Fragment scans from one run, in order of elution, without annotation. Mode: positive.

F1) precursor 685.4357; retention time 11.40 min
'87.076': 103
'151.089': 96
'174.085': 102
'184.069': 136
'242.086': 116
'252.204': 123
'301.175': 102
'317.292': 102
'333.171': 96
'334.246': 98
'345.363': 96
'384.390': 98
'403.996': 100
'495.304': 98
'498.303': 112
'520.333': 105
'563.064': 100
'572.623': 105
'599.425': 98
'609.404': 105
'619.544': 128
'685.437': 999

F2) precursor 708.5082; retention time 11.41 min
'175.103': 95
'184.074': 999
'185.071': 112
'339.309': 84
'341.292': 104
'387.346': 81
'419.248': 77
'440.976': 76
'495.276': 242
'551.324': 242
'563.497': 90
'564.512': 113
'565.515': 152
'566.516': 77
'607.388': 249
'607.781': 87
'608.383': 118
'663.451': 222
'664.463': 129
'705.608': 104
'705.817': 111
'706.468': 114

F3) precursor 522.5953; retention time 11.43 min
'95.086': 78
'124.084': 75
'184.069': 152
'210.091': 77
'214.130': 72
'226.261': 71
'265.271': 90
'266.110': 72
'267.279': 70
'268.299': 103
'282.313': 137
'284.297': 101
'293.153': 75
'298.287': 78
'308.264': 70
'381.331': 119
'381.372': 86
'429.287': 84
'473.435': 78
'492.574': 75
'520.578': 186
'522.597': 999

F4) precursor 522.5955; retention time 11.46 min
'95.082': 77
'106.064': 68
'107.086': 69
'121.098': 69
'123.120': 69
'124.083': 75
'140.065': 86
'143.083': 70
'191.180': 78
'244.230': 75
'268.296': 87
'268.336': 70
'272.298': 75
'281.288': 78
'283.270': 72
'305.290': 75
'376.222': 72
'391.295': 72
'474.378': 84
'506.548': 89
'520.585': 139
'522.595': 999

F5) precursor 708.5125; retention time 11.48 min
'101.102': 72
'184.073': 331
'186.083': 72
'195.107': 70
'279.219': 70
'340.290': 103
'401.280': 72
'495.266': 275
'496.264': 147
'496.380': 83
'551.327': 635
'552.334': 448
'553.333': 104
'565.508': 91
'607.393': 999
'608.396': 578
'609.421': 135
'610.404': 93
'643.532': 97
'663.455': 911
'664.454': 412
'665.468': 204

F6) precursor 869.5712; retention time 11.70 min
'149.899': 57
'160.092': 56
'165.112': 251
'184.074': 102
'203.098': 60
'203.128': 115
'204.136': 61
'204.179': 63
'205.107': 102
'206.090': 102
'206.131': 123
'207.126': 999
'208.109': 347
'209.106': 287
'210.103': 57
'227.198': 57
'240.203': 60
'267.269': 62
'502.212': 79
'605.529': 92
'663.448': 72
'701.460': 75

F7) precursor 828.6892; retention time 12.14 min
'95.089': 157
'132.102': 137
'137.145': 151
'165.115': 256
'166.098': 196
'184.075': 733
'264.271': 999
'265.270': 424
'275.119': 143
'282.278': 172
'366.376': 165
'384.380': 188
'618.616': 234
'619.622': 262
'630.618': 729
'631.624': 331
'632.661': 139
'648.631': 464
'648.732': 182
'649.644': 238
'687.628': 250
'810.686': 210

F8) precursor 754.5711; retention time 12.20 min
'125.093': 163
'146.982': 176
'157.107': 140
'163.151': 136
'183.867': 136
'184.074': 999
'191.110': 155
'201.161': 134
'204.189': 212
'207.180': 148
'216.127': 131
'330.281': 172
'337.272': 469
'340.288': 261
'361.273': 208
'363.289': 159
'364.255': 134
'552.508': 136
'612.532': 170
'613.551': 310
'751.393': 155
'751.598': 231

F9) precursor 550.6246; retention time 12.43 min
'125.077': 55
'157.147': 60
'184.020': 55
'211.095': 71
'254.281': 84
'264.263': 153
'266.281': 80
'269.297': 54
'270.247': 52
'270.276': 55
'283.332': 53
'284.295': 100
'431.393': 52
'461.482': 54
'464.517': 75
'493.569': 52
'508.475': 58
'508.543': 999
'509.546': 705
'510.558': 87
'534.560': 82
'550.627': 767

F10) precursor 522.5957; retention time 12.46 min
'83.085': 66
'85.075': 69
'107.065': 68
'112.084': 76
'137.096': 72
'141.105': 66
'184.075': 66
'217.195': 68
'238.253': 72
'240.264': 105
'250.275': 67
'264.280': 108
'268.298': 125
'273.337': 69
'282.314': 80
'282.340': 99
'381.328': 110
'409.190': 67
'478.535': 75
'505.512': 88
'520.581': 192
'522.596': 999

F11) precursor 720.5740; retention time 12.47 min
'102.997': 53
'111.114': 46
'124.997': 74
'130.105': 53
'184.075': 999
'185.073': 66
'186.080': 78
'212.101': 46
'213.110': 79
'265.271': 49
'270.110': 47
'391.284': 45
'465.463': 46
'478.343': 52
'508.545': 45
'559.865': 49
'577.514': 143
'578.515': 50
'579.536': 68
'580.525': 108
'681.492': 97
'718.563': 60

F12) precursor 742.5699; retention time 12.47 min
'81.068': 68
'86.098': 68
'123.114': 59
'146.980': 60
'171.133': 59
'184.073': 999
'185.076': 88
'265.250': 82
'267.268': 125
'280.329': 69
'308.291': 73
'419.231': 57
'439.345': 65
'537.502': 94
'577.515': 74
'601.133': 57
'601.516': 62
'603.536': 99
'605.551': 207
'606.554': 79
'683.491': 69
'684.508': 61

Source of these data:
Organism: Homo sapiens sputum microbiota with fermented food microbes
MS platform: maXis
Material: cystic fibrosis sputum
Treatment: co-culture with fermented food FF12
Data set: CF Sputum vs. Food
MassIVE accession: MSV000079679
